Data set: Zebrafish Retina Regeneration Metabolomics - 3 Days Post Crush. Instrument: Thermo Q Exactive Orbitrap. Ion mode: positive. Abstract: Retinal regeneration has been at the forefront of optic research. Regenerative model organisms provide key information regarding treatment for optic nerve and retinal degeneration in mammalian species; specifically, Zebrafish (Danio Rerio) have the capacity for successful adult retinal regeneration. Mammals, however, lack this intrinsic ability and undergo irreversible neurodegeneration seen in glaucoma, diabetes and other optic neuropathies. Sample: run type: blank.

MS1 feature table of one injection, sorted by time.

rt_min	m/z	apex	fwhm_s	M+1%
11.33	610.184	2.2e4	7	-
11.35	294.939	4.9e4	36	-
11.35	300.885	4.1e4	30	-
11.35	162.128	3.1e4	35	-
11.35	84.045	2.7e4	29	-
11.35	346.890	2.4e4	6	-
11.37	218.936	3.7e4	29	-
11.37	298.951	3.6e4	32	-
11.37	141.164	2.9e4	20	-
11.37	188.128	2.4e4	17	-
11.37	125.032	2.2e4	8	-
11.37	102.055	2.1e4	6	-
11.39	89.080	2.1e4	9	-
11.39	200.201	2.1e4	12	-
11.40	311.929	3.2e4	20	-
11.40	371.315	2.9e4	10	-
11.42	233.913	3.2e4	20	-
11.42	87.092	3.0e4	22	-
11.42	132.987	2.2e4	19	-
11.42	356.978	2.2e4	15	-
11.44	278.903	5.3e4	29	-
11.44	607.565	3.0e4	4	-
11.46	215.016	3.8e4	39	-
11.46	204.123	2.5e4	17	-
11.46	343.911	2.3e4	7	-
11.46	300.201	2.2e4	19	-
11.47	103.039	2.3e4	6	-
11.49	258.980	2.8e4	29	-
11.49	179.996	2.5e4	23	-
11.49	93.070	2.2e4	4	-
11.49	141.139	2.0e4	4	-
11.51	250.903	3.2e4	30	-
11.53	223.884	2.5e4	12	-
11.54	263.970	3.7e4	43	-
11.54	256.300	2.1e4	5	-
11.56	159.102	2.1e4	18	-
11.58	229.143	2.2e4	5	-
11.60	151.148	2.4e4	10	-
11.60	201.148	2.0e4	7	-
11.61	874.785	4.5e4	6	54
11.61	141.127	4.1e4	258	-
11.61	705.582	3.8e4	5	-
11.61	848.770	3.5e4	5	-
11.61	900.801	3.2e4	4	-
11.61	85.078	3.1e4	17	-
11.61	149.132	2.9e4	31	-
11.61	193.122	2.1e4	22	-
11.63	115.112	4.1e4	26	-
11.63	107.049	3.8e4	34	-
11.63	116.053	3.2e4	53	-
11.63	822.754	2.8e4	4	-
11.63	624.236	2.6e4	13	-
11.63	393.291	2.5e4	32	-
11.63	182.962	2.2e4	5	-
11.65	177.164	3.1e4	32	-
11.65	225.060	2.8e4	14	-
11.67	299.061	5.1e4	27	-
11.67	876.800	5.0e4	4	-
11.67	123.044	4.9e4	54	-
11.67	195.174	4.7e4	452	-
11.67	87.081	4.1e4	19	-
11.67	229.216	3.9e4	21	-
11.67	902.816	3.3e4	4	-
11.67	179.143	3.3e4	34	-
11.67	206.139	2.4e4	5	-
11.67	257.247	2.1e4	9	-
11.68	183.080	5.0e4	35	-
11.68	204.138	4.0e4	44	-
11.68	224.063	3.9e4	21	-
11.68	97.102	3.4e4	94	-
11.68	167.070	3.3e4	54	-
11.68	211.206	3.0e4	15	-
11.68	281.051	3.0e4	13	-
11.68	149.096	2.7e4	72	-
11.68	116.032	2.7e4	13	-
11.68	137.106	2.6e4	28	-
11.68	114.111	2.4e4	19	-
11.68	163.148	2.0e4	4	-
11.68	145.133	2.0e4	15	-
11.70	99.044	3.9e4	197	-
11.70	247.884	3.4e4	26	-
11.70	183.174	3.1e4	55	-
11.70	252.144	2.5e4	9	-
11.70	112.120	2.2e4	15	-
11.72	177.127	3.1e4	74	-
11.72	74.069	3.0e4	20	-
11.72	200.201	2.4e4	37	-
11.72	332.279	2.4e4	19	-
11.72	129.110	2.1e4	12	-
11.72	283.175	2.0e4	6	-
11.74	84.083	3.8e4	13	-
11.74	137.060	3.3e4	128	-
11.75	227.164	3.6e4	289	-
11.75	201.123	2.6e4	21	-
11.75	269.247	2.5e4	40	-
11.77	610.184	2.6e4	28	-
11.79	174.084	3.7e4	510	-
11.79	115.070	3.3e4	26	-
11.79	99.117	2.3e4	13	-
11.81	234.178	2.4e4	9	-
11.81	215.127	2.2e4	13	-
11.81	182.154	2.1e4	8	-
11.82	217.103	4.0e4	35	-
11.82	109.065	3.2e4	184	-
11.82	217.112	2.8e4	7	-
11.82	225.148	2.2e4	9	-
11.86	217.101	4.1e4	557	-
11.86	357.147	3.1e4	54	-
11.86	126.091	2.5e4	27	-
11.86	122.071	2.5e4	30	-
11.88	210.980	2.9e4	103	-
11.88	130.050	2.7e4	29	-
11.88	115.131	2.5e4	27	-
11.89	193.122	2.6e4	12	-
11.89	213.112	2.6e4	8	-
11.89	277.922	2.5e4	34	-
11.89	199.101	2.3e4	14	-
11.89	237.138	2.2e4	9	-
11.89	152.071	2.1e4	6	-
11.91	179.143	2.8e4	10	-
11.91	285.298	2.5e4	60	-
11.93	165.127	3.3e4	119	-
11.95	143.070	2.7e4	47	-
11.95	208.169	2.6e4	22	-
11.95	239.200	2.2e4	24	-
11.96	385.350	2.3e4	15	-
11.98	371.162	3.3e4	49	-
11.98	207.123	3.0e4	21	-
11.98	236.979	2.7e4	44	-
11.98	285.130	2.4e4	6	-
11.98	624.236	2.3e4	7	-
12.00	206.121	3.3e4	79	-
12.02	184.133	2.3e4	7	-
12.03	170.154	2.3e4	24	-
12.05	261.073	2.1e4	8	-
12.07	222.157	2.5e4	12	-
12.07	245.138	2.1e4	8	-
12.08	74.069	2.8e4	10	-
12.08	216.159	2.5e4	5	-
12.08	198.185	2.3e4	31	-
12.10	297.240	3.0e4	16	-
12.10	391.244	2.9e4	37	-
12.10	316.248	2.3e4	4	-
12.10	282.279	2.0e4	10	-
12.12	250.201	2.2e4	13	-
12.15	201.123	2.6e4	6	-
12.15	225.148	2.6e4	14	-
12.17	215.126	2.5e4	40	-
12.17	624.236	2.3e4	4	-
12.19	293.196	2.8e4	59	-
12.19	81.045	2.7e4	8	-
12.19	143.070	2.5e4	6	-
12.21	306.272	2.9e4	76	-
12.24	385.350	2.4e4	27	-
12.24	184.133	2.2e4	14	-
12.26	114.094	5.5e4	6	-
12.26	174.084	4.4e4	34	-
12.26	299.258	2.9e4	53	-
12.26	122.060	2.9e4	98	-
12.26	159.102	2.6e4	6	-
12.26	193.122	2.5e4	16	-
12.26	167.070	2.5e4	12	-
12.28	179.143	3.0e4	17	-
12.28	126.091	2.9e4	8	-
12.28	169.159	2.6e4	77	-
12.29	216.159	2.3e4	13	-
12.31	129.110	2.6e4	18	-
12.33	229.974	3.0e4	67	-
12.35	182.154	2.5e4	9	-
12.35	115.131	2.3e4	9	-
12.35	136.076	1.9e4	10	-
12.36	202.144	3.4e4	95	-
12.36	130.050	2.5e4	17	-
12.36	624.236	2.5e4	12	-
12.38	199.133	3.0e4	45	-
12.38	537.165	2.7e4	59	-
12.38	299.061	2.2e4	6	-
12.40	124.076	2.4e4	6	-
12.40	130.056	2.4e4	20	-
12.43	201.976	3.1e4	36	-
12.43	110.060	2.5e4	8	-
12.45	371.315	2.9e4	40	-
12.47	145.134	2.6e4	8	-
12.47	175.096	2.2e4	5	-
12.47	316.284	1.9e4	5	-
12.49	291.253	3.1e4	84	-
12.49	236.979	2.4e4	10	-
12.49	183.174	2.3e4	8	-
12.50	167.070	2.8e4	21	-
12.50	183.988	2.6e4	17	-
12.50	239.164	2.4e4	4	-
12.52	252.144	3.6e4	102	-
12.52	201.112	3.3e4	87	-
12.52	250.972	2.9e4	48	-
12.52	180.990	2.4e4	18	-
12.52	250.201	2.2e4	7	-
12.54	227.128	3.8e4	127	-
12.54	216.159	2.4e4	9	-
12.56	336.326	3.2e4	73	-
12.56	152.071	2.6e4	24	-
